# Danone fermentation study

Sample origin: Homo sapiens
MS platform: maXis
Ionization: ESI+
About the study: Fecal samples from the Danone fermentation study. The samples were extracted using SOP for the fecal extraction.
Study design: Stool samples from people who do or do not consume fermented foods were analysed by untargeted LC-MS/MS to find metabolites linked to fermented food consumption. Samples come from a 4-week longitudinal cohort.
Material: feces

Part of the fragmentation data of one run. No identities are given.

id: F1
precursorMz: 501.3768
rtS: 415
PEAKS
* [501.3755, 999]
* [499.3755, 456]
* [498.3624, 28]
* [203.1486, 16]
* [89.0587, 15]
* [116.0710, 15]
* [493.3430, 14]
* [498.3268, 14]
* [209.1140, 11]
* [377.2216, 11]
* [135.0511, 10]
* [183.1204, 10]
* [117.0960, 10]
* [275.0298, 10]
END

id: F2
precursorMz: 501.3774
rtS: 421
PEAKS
* [501.3760, 999]
* [499.3748, 270]
* [498.3649, 52]
* [498.4204, 9]
* [177.1075, 9]
* [89.0580, 8]
* [85.1013, 7]
* [481.4037, 6]
END

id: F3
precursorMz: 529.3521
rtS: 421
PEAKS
* [529.3516, 999]
* [397.2715, 258]
* [117.0905, 250]
* [105.0319, 234]
* [527.3544, 190]
* [175.1353, 105]
* [429.2566, 103]
* [115.0771, 86]
* [329.2430, 76]
* [311.3046, 72]
* [261.1393, 71]
* [311.2140, 71]
* [387.2525, 69]
* [439.2732, 66]
* [319.2227, 65]
* [398.2722, 65]
* [159.1253, 63]
* [343.1131, 63]
END

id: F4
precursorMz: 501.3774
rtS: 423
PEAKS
* [501.3755, 999]
* [499.3765, 218]
* [498.3673, 41]
* [482.3835, 24]
* [498.3111, 20]
* [154.0888, 18]
* [499.2780, 17]
* [142.0865, 13]
* [483.3694, 10]
* [484.3295, 9]
* [298.0680, 8]
* [389.2701, 8]
* [429.8537, 8]
* [123.0781, 8]
* [125.1348, 8]
* [229.0481, 7]
* [97.0625, 7]
* [117.0889, 7]
END

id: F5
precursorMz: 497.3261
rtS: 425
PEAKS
* [495.2552, 999]
* [155.0103, 893]
* [229.0472, 489]
* [495.3382, 410]
* [494.5646, 360]
* [494.3563, 262]
* [98.9850, 252]
* [495.5711, 210]
* [479.3896, 198]
* [283.1799, 183]
* [440.1991, 148]
* [323.3526, 139]
* [439.2021, 137]
* [173.0217, 123]
* [477.3486, 104]
* [383.1275, 100]
* [167.1779, 96]
* [322.3460, 96]
END

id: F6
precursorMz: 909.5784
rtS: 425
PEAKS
* [909.5758, 999]
* [907.5543, 124]
* [905.6239, 107]
* [369.3067, 104]
* [87.0418, 81]
* [280.0696, 74]
* [906.4934, 69]
* [191.0744, 67]
* [906.6432, 67]
* [339.2793, 66]
* [865.5694, 66]
* [497.3652, 61]
* [864.5673, 60]
* [238.0715, 57]
* [645.4761, 57]
* [263.1123, 55]
* [906.9980, 54]
* [117.0849, 51]
END

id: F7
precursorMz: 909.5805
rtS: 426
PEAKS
* [909.5729, 999]
* [905.6309, 118]
* [906.6359, 106]
* [87.0450, 94]
* [907.5787, 82]
* [159.1193, 79]
* [863.5788, 79]
* [905.4848, 74]
* [906.5040, 74]
* [597.2733, 70]
* [365.1247, 66]
* [445.2385, 64]
* [907.4822, 63]
* [181.0977, 60]
* [864.5695, 60]
* [494.3489, 55]
* [506.3018, 55]
* [906.5746, 54]
END

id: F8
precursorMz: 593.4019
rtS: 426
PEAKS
* [590.4303, 999]
* [593.4035, 762]
* [591.4279, 172]
* [589.4275, 116]
* [411.3578, 84]
* [135.1166, 66]
* [591.3229, 66]
* [133.0883, 53]
* [590.8800, 51]
* [379.3369, 49]
* [159.1225, 48]
* [338.1093, 42]
* [310.3092, 38]
* [393.3461, 38]
* [465.2517, 36]
* [163.1510, 34]
* [186.0857, 34]
* [199.1513, 34]
END

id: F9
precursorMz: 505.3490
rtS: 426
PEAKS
* [505.3492, 999]
* [502.3670, 161]
* [503.2833, 150]
* [503.3746, 134]
* [147.1215, 101]
* [125.0942, 81]
* [337.1624, 70]
* [487.3485, 64]
* [489.3513, 64]
* [133.1039, 62]
* [203.1768, 62]
* [187.1427, 59]
* [455.3386, 57]
* [145.0720, 56]
* [107.0829, 53]
* [502.4360, 50]
* [124.0498, 49]
* [377.1853, 49]
END

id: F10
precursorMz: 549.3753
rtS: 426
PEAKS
* [549.3757, 999]
* [546.4113, 634]
* [547.4083, 197]
* [547.3573, 139]
* [337.1056, 108]
* [81.0685, 66]
* [545.4018, 56]
* [253.0786, 53]
* [115.0754, 50]
* [171.0598, 50]
* [500.3699, 50]
* [173.1369, 46]
* [457.3518, 45]
* [338.1201, 43]
* [131.0709, 41]
* [153.1031, 40]
* [547.8623, 39]
* [317.2193, 36]
END

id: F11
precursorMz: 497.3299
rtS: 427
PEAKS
* [495.2564, 999]
* [155.0118, 810]
* [495.3447, 791]
* [495.5706, 664]
* [494.5630, 616]
* [494.3601, 416]
* [479.3905, 319]
* [229.0395, 278]
* [439.1841, 232]
* [98.9842, 219]
* [322.3565, 186]
* [465.3318, 178]
* [479.3406, 176]
* [477.3563, 149]
* [314.2148, 146]
* [173.0195, 138]
* [409.3000, 138]
* [423.2809, 138]
END

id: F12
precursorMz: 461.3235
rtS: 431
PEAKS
* [461.3253, 999]
* [458.3552, 190]
* [459.3593, 72]
* [135.1182, 72]
* [145.0981, 42]
* [147.1104, 39]
* [206.1961, 32]
* [441.3626, 32]
* [111.0818, 31]
* [121.0984, 31]
* [217.1225, 31]
* [428.3782, 31]
* [159.1190, 30]
* [432.4340, 29]
* [459.3150, 29]
* [149.1346, 27]
* [297.0861, 27]
* [413.2238, 27]
END

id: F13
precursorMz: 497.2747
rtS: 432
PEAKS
* [497.2739, 999]
* [495.2568, 135]
* [441.2094, 115]
* [495.3504, 88]
* [494.5672, 79]
* [385.1455, 73]
* [393.1981, 42]
* [442.2102, 40]
* [495.5758, 28]
* [365.1947, 24]
* [155.0099, 23]
* [366.2018, 21]
* [437.3422, 20]
* [315.1783, 15]
* [386.1567, 14]
* [479.3477, 14]
* [410.3029, 14]
* [439.3430, 13]
END

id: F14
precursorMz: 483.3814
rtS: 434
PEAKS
* [483.3776, 999]
* [481.3614, 682]
* [480.3412, 84]
* [141.0929, 69]
* [315.1754, 64]
* [365.1356, 64]
* [183.2121, 62]
* [467.3234, 61]
* [336.1259, 56]
* [469.3295, 56]
* [89.0589, 54]
* [149.0969, 52]
* [449.8045, 52]
* [107.0897, 51]
* [261.2419, 49]
* [399.0688, 49]
* [446.4213, 49]
* [237.0324, 48]
END

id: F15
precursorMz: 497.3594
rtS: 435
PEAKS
* [497.3604, 999]
* [494.5624, 186]
* [495.3474, 182]
* [479.3899, 111]
* [465.3349, 99]
* [495.5737, 84]
* [495.2626, 75]
* [193.1209, 59]
* [480.4079, 49]
* [365.1818, 47]
* [95.0835, 45]
* [85.1025, 41]
* [480.3556, 41]
* [479.3424, 38]
* [135.1190, 38]
* [495.4508, 38]
* [466.3426, 37]
* [397.2704, 35]
END

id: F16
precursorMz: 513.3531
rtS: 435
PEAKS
* [513.3566, 999]
* [142.0249, 379]
* [511.3391, 318]
* [463.3242, 127]
* [397.2730, 126]
* [398.2742, 102]
* [495.3379, 96]
* [483.3401, 92]
* [413.2639, 89]
* [510.4013, 81]
* [261.1891, 80]
* [330.2197, 75]
* [313.1716, 70]
* [493.3568, 69]
* [455.3117, 67]
* [177.0899, 62]
* [219.1008, 61]
* [143.0282, 59]
END

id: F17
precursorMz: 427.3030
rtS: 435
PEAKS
* [427.3053, 999]
* [425.3346, 123]
* [147.1176, 88]
* [425.3016, 66]
* [83.0841, 65]
* [145.1036, 57]
* [407.3678, 57]
* [123.1160, 43]
* [109.1050, 38]
* [137.0987, 38]
* [250.3022, 34]
* [215.1770, 33]
* [185.1304, 32]
* [126.1356, 30]
* [190.0925, 30]
* [285.2183, 30]
* [88.0544, 28]
* [93.0707, 28]
END

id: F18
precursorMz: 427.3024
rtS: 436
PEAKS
* [427.3034, 999]
* [425.2893, 270]
* [203.1814, 48]
* [411.3152, 45]
* [425.2075, 45]
* [338.3092, 44]
* [217.2031, 41]
* [231.2149, 40]
* [334.6622, 40]
* [199.1422, 38]
* [423.1272, 38]
* [177.1774, 37]
* [165.0898, 34]
* [99.0798, 33]
* [136.0472, 33]
* [221.1362, 33]
* [211.1686, 32]
* [369.1933, 32]
END

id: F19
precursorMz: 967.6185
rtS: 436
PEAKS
* [967.6179, 999]
* [921.6058, 232]
* [87.0413, 155]
* [963.6578, 134]
* [497.3597, 125]
* [963.5894, 125]
* [964.7654, 92]
* [964.6619, 88]
* [499.3840, 86]
* [615.4306, 86]
* [513.3541, 83]
* [154.0899, 81]
* [465.3375, 81]
* [177.1094, 74]
* [307.1083, 74]
* [497.2828, 74]
* [198.1510, 72]
* [455.3265, 72]
END

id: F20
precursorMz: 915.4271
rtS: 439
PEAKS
* [601.3118, 999]
* [602.3137, 294]
* [315.0962, 110]
* [179.0685, 52]
* [603.3178, 50]
* [527.2402, 50]
* [259.0353, 47]
* [499.2419, 41]
* [545.2440, 26]
END

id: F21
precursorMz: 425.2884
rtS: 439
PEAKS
* [425.2918, 999]
* [95.0840, 154]
* [180.9915, 151]
* [135.1163, 128]
* [423.3619, 118]
* [152.9928, 88]
* [423.3237, 82]
* [147.1187, 80]
* [203.1724, 78]
* [139.0723, 72]
* [405.3093, 69]
* [423.2415, 69]
* [187.1484, 67]
* [193.1313, 67]
* [199.0040, 67]
* [247.1735, 67]
* [149.0435, 65]
* [407.3700, 63]
END

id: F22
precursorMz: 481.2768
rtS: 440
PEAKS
* [481.2787, 999]
* [425.2175, 37]
* [428.3364, 19]
* [133.1018, 17]
* [87.0421, 16]
* [121.1005, 15]
* [315.2930, 15]
* [466.3906, 15]
* [173.0819, 13]
* [221.1130, 13]
* [350.1120, 13]
* [175.1260, 13]
* [222.1225, 13]
* [454.2465, 13]
* [127.0404, 12]
* [393.2817, 12]
* [95.0861, 12]
* [410.3459, 12]
END

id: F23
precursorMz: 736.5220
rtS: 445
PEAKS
* [556.4593, 999]
* [575.4706, 660]
* [574.4617, 584]
* [154.0871, 277]
* [538.4531, 198]
* [172.1011, 170]
* [736.5253, 167]
* [395.2418, 149]
* [557.4603, 136]
* [155.0714, 129]
* [734.5533, 114]
* [365.1407, 112]
* [425.2559, 96]
* [419.3131, 94]
* [520.4254, 94]
* [190.1064, 92]
* [337.1128, 92]
* [576.4758, 91]
END

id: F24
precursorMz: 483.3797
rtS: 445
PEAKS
* [483.3816, 999]
* [481.3617, 384]
* [481.2719, 67]
* [109.1030, 49]
* [480.4211, 49]
* [142.9471, 44]
* [394.1402, 43]
* [183.1075, 37]
* [443.3146, 36]
* [178.1604, 33]
* [466.3922, 33]
* [144.0768, 32]
* [480.5091, 31]
* [227.1088, 30]
* [329.1525, 30]
* [138.0894, 29]
* [476.7281, 29]
* [480.5428, 29]
END

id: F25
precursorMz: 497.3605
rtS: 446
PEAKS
* [497.3581, 999]
* [494.5670, 297]
* [495.3453, 154]
* [465.3327, 144]
* [495.5727, 110]
* [466.3383, 103]
* [331.2276, 69]
* [95.0828, 61]
* [344.2800, 59]
* [481.3598, 51]
* [397.2694, 49]
* [468.3712, 48]
* [137.0945, 46]
* [381.2687, 41]
* [245.1513, 38]
* [313.2085, 38]
* [464.3528, 37]
* [327.2281, 36]
END

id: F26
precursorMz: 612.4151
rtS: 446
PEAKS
* [612.4155, 999]
* [315.0977, 126]
* [561.2490, 99]
* [175.1341, 97]
* [595.3306, 97]
* [609.4183, 94]
* [186.1255, 71]
* [180.9914, 64]
* [521.2436, 63]
* [99.0046, 58]
* [273.1911, 56]
* [595.2899, 47]
* [244.1669, 46]
* [596.3331, 42]
* [255.2297, 41]
* [233.1650, 37]
* [152.9928, 34]
* [609.0874, 33]
END

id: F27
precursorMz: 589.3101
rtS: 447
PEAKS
* [589.3098, 999]
* [175.1311, 567]
* [233.1742, 456]
* [117.0887, 377]
* [143.0341, 345]
* [137.1064, 269]
* [108.0841, 253]
* [379.2095, 245]
* [587.3603, 219]
* [587.4149, 211]
* [115.0762, 177]
* [101.0696, 161]
* [586.3527, 161]
* [586.8732, 140]
* [245.1080, 134]
* [397.2142, 127]
* [135.1013, 124]
* [175.1073, 116]
END

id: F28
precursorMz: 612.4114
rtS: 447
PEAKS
* [612.4150, 999]
* [609.3297, 132]
* [609.3669, 115]
* [609.4168, 73]
* [117.0864, 72]
* [596.3434, 62]
* [180.9918, 61]
* [279.2269, 61]
* [99.0026, 57]
* [601.8963, 54]
* [595.3218, 52]
* [609.8847, 51]
* [563.3630, 50]
* [589.9470, 48]
* [175.1322, 47]
* [551.3935, 47]
* [244.1670, 46]
* [163.0478, 44]
END

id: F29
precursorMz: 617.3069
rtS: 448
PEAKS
* [617.3060, 999]
* [315.0965, 130]
* [389.1725, 98]
* [269.1370, 89]
* [614.4353, 63]
* [179.0690, 62]
* [613.9255, 53]
* [615.4120, 48]
* [561.2529, 45]
* [167.0686, 44]
* [259.0271, 44]
* [608.4120, 40]
* [270.1430, 30]
* [287.0985, 28]
* [572.4474, 27]
* [615.4673, 27]
* [333.1109, 25]
* [614.4920, 25]
END

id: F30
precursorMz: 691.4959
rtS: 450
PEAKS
* [691.4939, 999]
* [365.1379, 68]
* [689.3656, 55]
* [286.2302, 44]
* [688.4738, 39]
* [689.4661, 37]
* [643.9921, 34]
* [688.5242, 32]
* [200.1023, 31]
* [688.4279, 31]
* [175.1463, 30]
* [509.7991, 29]
* [81.0691, 28]
* [689.3120, 28]
* [112.9823, 27]
* [689.4109, 27]
* [685.4573, 26]
* [687.5001, 26]
END

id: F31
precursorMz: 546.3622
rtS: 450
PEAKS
* [381.1904, 999]
* [251.0556, 870]
* [455.2677, 601]
* [325.1283, 519]
* [223.0598, 415]
* [179.0688, 374]
* [177.0556, 335]
* [279.1211, 324]
* [382.1939, 218]
* [207.0633, 171]
* [269.0680, 169]
* [205.0499, 161]
* [169.0498, 144]
* [241.0729, 126]
* [456.2675, 123]
* [543.3802, 102]
* [252.0606, 101]
* [307.1206, 88]
END

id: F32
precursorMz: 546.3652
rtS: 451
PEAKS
* [381.1905, 999]
* [223.0596, 795]
* [325.1279, 686]
* [251.0546, 641]
* [455.2654, 549]
* [177.0549, 534]
* [543.3854, 360]
* [269.0646, 222]
* [382.1935, 207]
* [179.0709, 181]
* [544.3862, 142]
* [456.2709, 129]
* [252.0569, 127]
* [195.0640, 120]
* [207.0636, 120]
* [279.1232, 119]
* [224.0656, 105]
* [205.0470, 104]
END

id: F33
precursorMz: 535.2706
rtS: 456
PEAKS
* [535.2711, 999]
* [447.2175, 152]
* [449.2336, 127]
* [533.3730, 100]
* [435.2216, 75]
* [435.2528, 73]
* [422.2458, 56]
* [448.2088, 43]
* [313.2235, 42]
* [405.2064, 41]
* [434.2148, 39]
* [101.0691, 39]
* [508.2831, 39]
* [507.2612, 38]
* [464.2867, 37]
* [142.0259, 36]
* [447.1551, 36]
* [421.1998, 35]
END

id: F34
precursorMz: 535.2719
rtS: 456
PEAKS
* [535.2700, 999]
* [533.3677, 150]
* [435.2263, 120]
* [447.2192, 97]
* [449.2281, 92]
* [282.2788, 77]
* [420.2253, 72]
* [393.2053, 70]
* [434.2402, 67]
* [419.2267, 66]
* [437.2660, 59]
* [508.2553, 58]
* [507.2871, 57]
* [520.2502, 50]
* [434.1928, 48]
* [436.2798, 42]
* [462.2290, 42]
* [405.2059, 41]
END

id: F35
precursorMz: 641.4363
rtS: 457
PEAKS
* [641.4341, 999]
* [325.1967, 121]
* [337.1066, 113]
* [117.0899, 87]
* [639.4700, 82]
* [638.9691, 71]
* [283.2595, 60]
* [186.1299, 57]
* [331.2441, 52]
* [621.4227, 52]
* [273.1838, 47]
* [631.4580, 45]
* [244.1675, 41]
* [157.1236, 39]
* [115.0754, 39]
* [215.1370, 39]
* [320.2367, 36]
* [633.8954, 32]
END

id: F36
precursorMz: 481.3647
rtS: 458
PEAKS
* [481.3656, 999]
* [479.3348, 36]
* [398.3081, 30]
* [479.2196, 27]
* [479.2869, 25]
* [397.2979, 24]
* [279.2184, 18]
* [169.1202, 17]
* [478.3705, 17]
* [180.9902, 15]
* [291.0814, 15]
* [97.0961, 15]
* [99.1156, 15]
* [444.3597, 15]
* [329.2469, 15]
* [464.3372, 15]
* [463.3791, 14]
* [133.1047, 14]
END

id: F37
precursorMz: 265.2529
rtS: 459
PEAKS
* [265.2544, 999]
* [121.0991, 272]
* [247.2434, 171]
* [247.2191, 148]
* [95.0840, 138]
* [81.0677, 134]
* [248.2534, 126]
* [97.1021, 107]
* [135.1207, 87]
* [245.0717, 68]
* [77.0352, 64]
* [139.1122, 64]
* [107.0823, 62]
* [129.1255, 62]
* [125.0485, 58]
* [122.1080, 56]
* [163.1486, 51]
* [191.1827, 51]
END

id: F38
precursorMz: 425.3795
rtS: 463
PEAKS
* [425.3786, 999]
* [423.3314, 313]
* [135.1172, 257]
* [203.1767, 223]
* [231.2085, 221]
* [180.9900, 219]
* [121.0988, 207]
* [95.0845, 205]
* [109.0999, 203]
* [107.0841, 185]
* [123.1157, 183]
* [133.1035, 169]
* [173.1337, 153]
* [257.2245, 153]
* [149.1274, 149]
* [177.1656, 147]
* [229.1943, 138]
* [161.1318, 131]
END

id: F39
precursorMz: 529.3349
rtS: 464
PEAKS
* [251.0539, 999]
* [325.1309, 660]
* [269.0659, 344]
* [381.1901, 310]
* [151.0720, 255]
* [252.0608, 169]
* [195.0657, 166]
* [382.1911, 150]
* [455.2683, 141]
* [326.1314, 126]
* [251.1288, 114]
* [353.1963, 105]
* [526.3706, 105]
* [339.2872, 100]
* [527.3970, 93]
* [179.0712, 90]
* [199.0222, 86]
* [270.0661, 81]
END

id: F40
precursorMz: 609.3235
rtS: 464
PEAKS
* [609.3250, 999]
* [597.8685, 134]
* [489.3448, 111]
* [577.3919, 111]
* [606.3396, 109]
* [410.2744, 101]
* [507.2644, 101]
* [597.3791, 99]
* [551.3165, 97]
* [537.3073, 86]
* [414.3908, 82]
* [499.1873, 82]
* [554.2656, 82]
* [331.1750, 80]
* [446.3125, 80]
* [117.0939, 76]
* [455.1732, 76]
* [102.0685, 74]
END

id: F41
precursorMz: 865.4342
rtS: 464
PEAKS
* [863.5231, 999]
* [551.3216, 995]
* [552.3263, 185]
* [861.5967, 102]
* [337.1059, 98]
* [786.9330, 84]
* [549.3728, 66]
* [580.3616, 59]
* [784.9421, 58]
* [222.1386, 53]
* [357.2698, 53]
* [549.3094, 53]
* [307.1929, 52]
* [609.2973, 52]
* [861.5078, 50]
* [281.2248, 49]
* [423.3873, 49]
* [433.1823, 49]
END

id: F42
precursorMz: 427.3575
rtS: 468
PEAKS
* [409.3426, 999]
* [425.3753, 979]
* [427.3517, 539]
* [408.3773, 494]
* [95.0831, 426]
* [407.3702, 426]
* [119.0841, 269]
* [163.1468, 269]
* [109.0969, 259]
* [315.2666, 245]
* [165.0878, 232]
* [410.3628, 232]
* [133.1019, 222]
* [161.1326, 201]
* [221.1487, 198]
* [245.1967, 194]
* [409.2780, 191]
* [137.1360, 184]
END

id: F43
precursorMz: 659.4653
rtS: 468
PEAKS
* [117.0914, 999]
* [186.1262, 538]
* [175.1292, 480]
* [656.4318, 273]
* [215.1407, 255]
* [657.4379, 243]
* [99.0796, 213]
* [233.1748, 200]
* [659.4632, 167]
* [81.0297, 152]
* [346.2458, 137]
* [643.4554, 134]
* [353.2506, 131]
* [185.1134, 128]
* [239.1602, 125]
* [273.1834, 125]
* [291.1620, 118]
* [101.0935, 115]
END

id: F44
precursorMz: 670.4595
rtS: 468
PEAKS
* [670.4542, 999]
* [667.5106, 249]
* [215.1452, 142]
* [365.1341, 102]
* [175.1308, 98]
* [668.4883, 98]
* [668.5285, 88]
* [117.0907, 72]
* [99.0792, 58]
* [186.1234, 55]
* [311.2946, 50]
* [660.4881, 47]
* [667.3860, 47]
* [667.9928, 47]
* [534.3803, 44]
* [661.4615, 40]
* [345.2546, 39]
* [411.2653, 37]
END

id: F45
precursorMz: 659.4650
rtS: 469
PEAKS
* [117.0897, 999]
* [233.1754, 472]
* [175.1319, 373]
* [186.1269, 338]
* [81.0302, 319]
* [215.1475, 319]
* [244.1652, 313]
* [118.0930, 255]
* [657.4463, 246]
* [621.4084, 211]
* [277.2159, 175]
* [157.1197, 160]
* [307.0452, 153]
* [447.3059, 147]
* [115.0727, 144]
* [314.1989, 144]
* [656.4568, 144]
* [349.2617, 137]
END

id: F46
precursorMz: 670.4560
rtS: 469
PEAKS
* [670.4581, 999]
* [667.5061, 230]
* [668.4938, 125]
* [215.1441, 64]
* [365.1355, 55]
* [325.2066, 50]
* [331.2307, 49]
* [667.9810, 47]
* [447.2912, 40]
* [81.0296, 36]
* [291.2159, 36]
* [117.0919, 34]
* [661.8981, 32]
* [177.1665, 31]
* [302.1481, 31]
* [205.0500, 30]
* [389.2028, 26]
* [151.1010, 26]
END

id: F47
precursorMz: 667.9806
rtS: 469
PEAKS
* [665.4366, 999]
* [666.4406, 713]
* [117.0922, 572]
* [667.9828, 511]
* [233.1729, 488]
* [325.1974, 442]
* [215.1528, 286]
* [365.1373, 278]
* [175.1308, 259]
* [273.1868, 259]
* [401.2892, 244]
* [227.1334, 191]
* [418.3147, 187]
* [664.3987, 183]
* [619.4984, 175]
* [149.0952, 168]
* [302.2092, 168]
* [559.4442, 156]
END

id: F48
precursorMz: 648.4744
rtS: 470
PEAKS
* [337.1042, 999]
* [117.0903, 554]
* [175.1332, 386]
* [204.1566, 273]
* [291.2221, 225]
* [233.1734, 198]
* [645.4771, 115]
* [118.0908, 96]
* [338.1044, 82]
* [146.1148, 80]
* [117.0671, 69]
* [646.4379, 53]
* [648.4772, 53]
* [149.0573, 51]
* [641.8978, 51]
* [243.2039, 50]
* [146.1651, 46]
* [641.4011, 46]
END

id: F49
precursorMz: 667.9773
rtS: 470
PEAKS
* [665.4403, 999]
* [666.4371, 485]
* [215.1494, 292]
* [175.1317, 271]
* [357.2622, 239]
* [365.1357, 216]
* [667.9835, 202]
* [659.4760, 172]
* [273.1892, 140]
* [117.0879, 135]
* [101.0951, 133]
* [311.3007, 110]
* [505.2923, 103]
* [233.1725, 101]
* [331.2066, 101]
* [186.1250, 99]
* [447.3001, 99]
* [213.1114, 96]
END

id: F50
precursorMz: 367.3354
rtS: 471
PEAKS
* [365.1354, 999]
* [367.3372, 646]
* [145.1014, 181]
* [159.1179, 142]
* [147.1180, 127]
* [133.0969, 114]
* [81.0673, 85]
* [213.1588, 56]
* [157.1019, 49]
* [149.1341, 48]
* [247.2380, 48]
* [161.1317, 44]
* [117.0668, 40]
* [173.1330, 40]
* [137.1314, 40]
* [83.0838, 38]
* [365.0544, 38]
* [91.0501, 34]
END

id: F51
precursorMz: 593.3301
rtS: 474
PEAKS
* [593.3284, 999]
* [591.3978, 186]
* [310.3128, 122]
* [537.2739, 115]
* [204.0459, 95]
* [538.2657, 88]
* [481.2113, 87]
* [257.0326, 86]
* [591.4569, 78]
* [590.4998, 72]
* [206.0645, 69]
* [560.4784, 62]
* [463.1953, 53]
* [313.0910, 52]
* [539.2714, 52]
* [493.2407, 51]
* [313.1626, 49]
* [469.3702, 49]
END

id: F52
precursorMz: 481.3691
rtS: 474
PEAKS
* [481.3655, 999]
* [479.3530, 111]
* [479.2691, 89]
* [315.2464, 20]
* [245.1549, 20]
* [397.2226, 19]
* [159.8081, 17]
* [441.9365, 17]
* [461.3286, 17]
* [149.1329, 17]
* [239.1492, 17]
* [411.2181, 17]
* [349.3103, 16]
* [102.0667, 15]
* [109.1010, 14]
* [479.2189, 14]
* [245.1897, 14]
* [282.2841, 14]
END

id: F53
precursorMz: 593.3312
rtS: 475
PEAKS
* [593.3272, 999]
* [591.3914, 189]
* [310.3116, 168]
* [537.2652, 125]
* [258.0428, 108]
* [590.3979, 108]
* [582.8809, 103]
* [470.3442, 84]
* [421.3590, 82]
* [407.2529, 75]
* [463.2022, 73]
* [499.2909, 69]
* [313.1011, 67]
* [591.3071, 67]
* [293.2151, 63]
* [582.3646, 62]
* [384.3372, 60]
* [210.1154, 58]
END

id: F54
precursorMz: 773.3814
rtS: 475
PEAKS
* [773.3881, 999]
* [769.5074, 335]
* [770.6024, 247]
* [769.5728, 160]
* [242.1862, 142]
* [487.1743, 136]
* [329.2167, 130]
* [628.5159, 124]
* [349.2589, 121]
* [437.2342, 115]
* [443.2792, 115]
* [770.5079, 115]
* [323.1472, 112]
* [347.2947, 112]
* [771.4961, 109]
* [365.1479, 106]
* [392.2863, 106]
* [184.0766, 100]
END

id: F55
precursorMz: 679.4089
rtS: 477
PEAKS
* [679.4043, 999]
* [365.1345, 787]
* [337.1029, 279]
* [366.1377, 138]
* [677.4122, 133]
* [338.1043, 87]
* [233.1698, 80]
* [676.3494, 79]
* [670.9188, 61]
* [341.3067, 60]
* [677.5383, 60]
* [677.4938, 59]
* [175.1298, 54]
* [229.0383, 53]
* [160.1075, 49]
* [331.1701, 49]
* [549.2579, 49]
* [365.0544, 48]
END

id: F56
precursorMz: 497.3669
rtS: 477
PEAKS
* [494.5635, 999]
* [497.3621, 734]
* [495.5703, 334]
* [495.3434, 173]
* [381.2736, 122]
* [495.3831, 68]
* [166.1298, 55]
* [460.3952, 55]
* [423.3178, 50]
* [495.4653, 50]
* [116.9418, 47]
* [382.2798, 46]
* [111.0410, 45]
* [304.1859, 45]
* [110.1045, 42]
* [155.1036, 42]
* [458.2981, 42]
* [185.1160, 41]
END

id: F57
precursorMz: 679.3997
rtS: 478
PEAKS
* [679.4046, 999]
* [365.1379, 457]
* [337.1053, 292]
* [366.1427, 148]
* [677.4941, 124]
* [117.0894, 120]
* [175.1352, 90]
* [101.0942, 80]
* [677.3869, 74]
* [338.1033, 58]
* [365.0886, 50]
* [349.2584, 46]
* [161.1366, 44]
* [229.0363, 43]
* [119.0839, 37]
* [108.0879, 36]
* [285.0939, 36]
* [536.4938, 36]
END

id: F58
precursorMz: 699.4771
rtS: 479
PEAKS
* [699.4788, 999]
* [697.0001, 112]
* [697.5026, 110]
* [117.0894, 90]
* [175.1366, 61]
* [302.2057, 54]
* [99.0786, 48]
* [215.1423, 36]
* [81.0287, 33]
* [376.2918, 33]
* [332.2188, 30]
* [540.4680, 28]
* [621.4135, 28]
* [663.4724, 28]
* [311.2978, 28]
* [101.0942, 26]
* [157.1004, 24]
* [135.1154, 24]
END

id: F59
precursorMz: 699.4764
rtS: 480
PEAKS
* [699.4810, 999]
* [697.0048, 107]
* [117.0910, 105]
* [697.4951, 97]
* [688.4918, 61]
* [689.0054, 39]
* [233.1699, 39]
* [175.1336, 38]
* [273.1843, 36]
* [460.3265, 35]
* [133.0897, 35]
* [505.3343, 31]
* [459.3349, 31]
* [244.1630, 29]
* [99.0782, 26]
* [447.3003, 25]
* [389.2478, 24]
* [239.0246, 23]
END

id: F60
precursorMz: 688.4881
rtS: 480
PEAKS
* [233.1769, 999]
* [244.1687, 912]
* [186.1235, 746]
* [117.0883, 672]
* [215.1471, 563]
* [175.1320, 554]
* [685.4780, 519]
* [688.4918, 480]
* [81.0297, 436]
* [101.0942, 393]
* [686.4930, 393]
* [497.2773, 384]
* [118.0925, 340]
* [273.1812, 275]
* [233.0248, 227]
* [447.2845, 214]
* [187.0181, 205]
* [85.0986, 201]
END

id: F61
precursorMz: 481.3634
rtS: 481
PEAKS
* [481.3651, 999]
* [479.3538, 82]
* [181.1125, 26]
* [479.5446, 23]
* [261.2234, 19]
* [479.4654, 19]
* [271.1588, 18]
* [245.1501, 17]
* [314.2186, 16]
* [299.3065, 15]
* [398.2876, 14]
* [85.1032, 14]
* [135.1107, 13]
* [229.1991, 13]
* [412.9886, 12]
* [447.2717, 12]
* [326.7872, 12]
* [406.3518, 12]
END

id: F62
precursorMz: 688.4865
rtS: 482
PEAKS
* [117.0897, 999]
* [186.1252, 888]
* [175.1351, 777]
* [99.0802, 479]
* [215.1482, 390]
* [505.3310, 360]
* [447.2923, 317]
* [686.4672, 317]
* [87.0429, 276]
* [233.1749, 268]
* [244.1639, 268]
* [291.2159, 241]
* [81.0318, 238]
* [390.2560, 222]
* [331.2187, 219]
* [688.4855, 217]
* [115.0759, 211]
* [313.1972, 208]
END

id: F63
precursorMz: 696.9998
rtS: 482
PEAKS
* [697.0052, 999]
* [273.1899, 537]
* [175.1328, 521]
* [117.0917, 501]
* [389.2591, 451]
* [233.1839, 381]
* [215.1485, 346]
* [693.4432, 327]
* [679.4634, 319]
* [688.9698, 276]
* [505.3365, 260]
* [186.1232, 253]
* [688.4946, 237]
* [244.1662, 229]
* [245.1667, 222]
* [360.2489, 222]
* [695.4389, 210]
* [331.7484, 194]
END

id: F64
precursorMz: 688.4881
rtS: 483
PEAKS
* [117.0901, 999]
* [186.1231, 610]
* [175.1342, 554]
* [233.1740, 484]
* [447.2939, 414]
* [244.1652, 407]
* [99.0811, 260]
* [688.4887, 231]
* [215.1427, 230]
* [273.1880, 214]
* [389.2530, 214]
* [302.2074, 184]
* [101.0944, 175]
* [81.0288, 174]
* [242.1924, 170]
* [685.4603, 161]
* [87.0442, 131]
* [302.7050, 128]
END

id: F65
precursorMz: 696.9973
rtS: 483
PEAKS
* [697.0047, 999]
* [311.2992, 569]
* [117.0908, 498]
* [81.0296, 375]
* [233.1722, 365]
* [302.2054, 348]
* [175.1405, 338]
* [621.4094, 286]
* [273.1693, 205]
* [101.0971, 201]
* [215.1446, 198]
* [695.4691, 191]
* [95.0837, 174]
* [389.2581, 167]
* [109.1038, 164]
* [679.4716, 164]
* [234.1816, 153]
* [563.3654, 153]
END

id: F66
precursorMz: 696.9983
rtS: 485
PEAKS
* [697.0031, 999]
* [117.0901, 565]
* [695.4675, 445]
* [331.2272, 407]
* [302.2030, 347]
* [175.1270, 298]
* [563.3793, 298]
* [506.3417, 287]
* [694.5705, 245]
* [311.2930, 234]
* [186.1210, 226]
* [99.0797, 219]
* [176.1439, 211]
* [233.1738, 204]
* [447.2924, 204]
* [693.4598, 204]
* [244.1675, 196]
* [273.1933, 189]
END

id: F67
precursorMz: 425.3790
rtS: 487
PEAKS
* [425.3798, 999]
* [217.1960, 237]
* [149.1314, 222]
* [205.1947, 213]
* [123.1170, 200]
* [119.0843, 180]
* [135.1173, 149]
* [177.1641, 147]
* [107.0851, 140]
* [137.1304, 138]
* [121.1008, 135]
* [407.3660, 135]
* [109.1019, 126]
* [203.1809, 126]
* [408.3801, 126]
* [271.2374, 120]
* [423.3397, 120]
* [163.1469, 118]
END

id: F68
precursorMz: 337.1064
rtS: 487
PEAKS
* [337.1051, 999]
* [133.1015, 12]
* [157.0003, 11]
* [154.1202, 10]
* [319.2800, 10]
* [123.0218, 10]
* [268.3275, 10]
* [319.1966, 9]
* [288.8366, 9]
* [293.2248, 8]
* [335.1822, 8]
* [117.0725, 7]
* [281.2181, 7]
* [288.9052, 7]
* [81.0694, 7]
* [179.1767, 7]
* [335.3002, 7]
* [280.2553, 6]
END

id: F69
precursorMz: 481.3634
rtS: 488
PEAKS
* [481.3651, 999]
* [479.3557, 69]
* [479.2337, 20]
* [393.3130, 20]
* [337.1441, 19]
* [112.0838, 16]
* [167.9927, 16]
* [203.1796, 15]
* [151.1517, 14]
* [299.9694, 14]
* [479.1798, 14]
* [478.3096, 14]
* [126.1308, 13]
* [305.2737, 13]
* [311.3027, 13]
* [97.0968, 13]
* [206.1279, 13]
* [85.1014, 12]
END

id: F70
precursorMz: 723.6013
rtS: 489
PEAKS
* [723.6024, 999]
* [117.0877, 114]
* [87.0430, 97]
* [721.3727, 85]
* [593.3203, 73]
* [721.9874, 72]
* [593.3605, 70]
* [721.5408, 57]
* [621.3297, 53]
* [387.2968, 52]
* [350.9843, 49]
* [718.0076, 48]
* [233.1745, 47]
* [233.1192, 45]
* [720.4545, 45]
* [115.0740, 43]
* [137.1094, 43]
* [141.0906, 43]
END

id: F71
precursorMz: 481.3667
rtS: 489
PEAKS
* [481.3675, 999]
* [311.2953, 47]
* [393.3074, 39]
* [479.3363, 33]
* [388.4337, 31]
* [455.3399, 27]
* [179.1077, 25]
* [127.0653, 25]
* [124.0493, 24]
* [461.3680, 24]
* [87.0411, 23]
* [199.1492, 22]
* [227.1416, 21]
* [155.1288, 19]
* [123.0678, 18]
* [133.1044, 18]
* [442.3848, 18]
* [478.3069, 18]
END

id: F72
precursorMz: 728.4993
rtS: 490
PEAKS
* [728.4989, 999]
* [726.5211, 138]
* [726.0248, 88]
* [724.9777, 74]
* [273.1862, 72]
* [175.1305, 69]
* [725.4554, 60]
* [414.3077, 58]
* [117.0881, 50]
* [87.0432, 50]
* [725.4911, 49]
* [725.5415, 49]
* [118.0936, 47]
* [430.2885, 43]
* [724.6213, 41]
* [273.2216, 37]
* [725.5990, 35]
* [157.1064, 34]
END

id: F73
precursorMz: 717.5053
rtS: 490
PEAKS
* [117.0898, 999]
* [175.1328, 367]
* [414.2960, 266]
* [186.1209, 261]
* [215.1470, 252]
* [115.0732, 230]
* [233.1714, 171]
* [337.1209, 166]
* [273.1811, 162]
* [715.4839, 160]
* [447.3020, 153]
* [621.4116, 140]
* [563.3574, 133]
* [449.3175, 130]
* [715.5488, 130]
* [81.0307, 128]
* [99.0792, 128]
* [244.1629, 128]
END

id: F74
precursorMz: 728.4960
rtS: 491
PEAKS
* [728.4988, 999]
* [726.0172, 184]
* [726.5148, 113]
* [724.9745, 79]
* [117.0899, 75]
* [186.1256, 63]
* [233.1748, 61]
* [414.2964, 54]
* [273.1833, 53]
* [725.4670, 44]
* [724.4784, 44]
* [725.8212, 40]
* [371.2448, 39]
* [725.4249, 39]
* [563.3756, 35]
* [244.1661, 33]
* [215.1430, 31]
* [679.4688, 31]
END
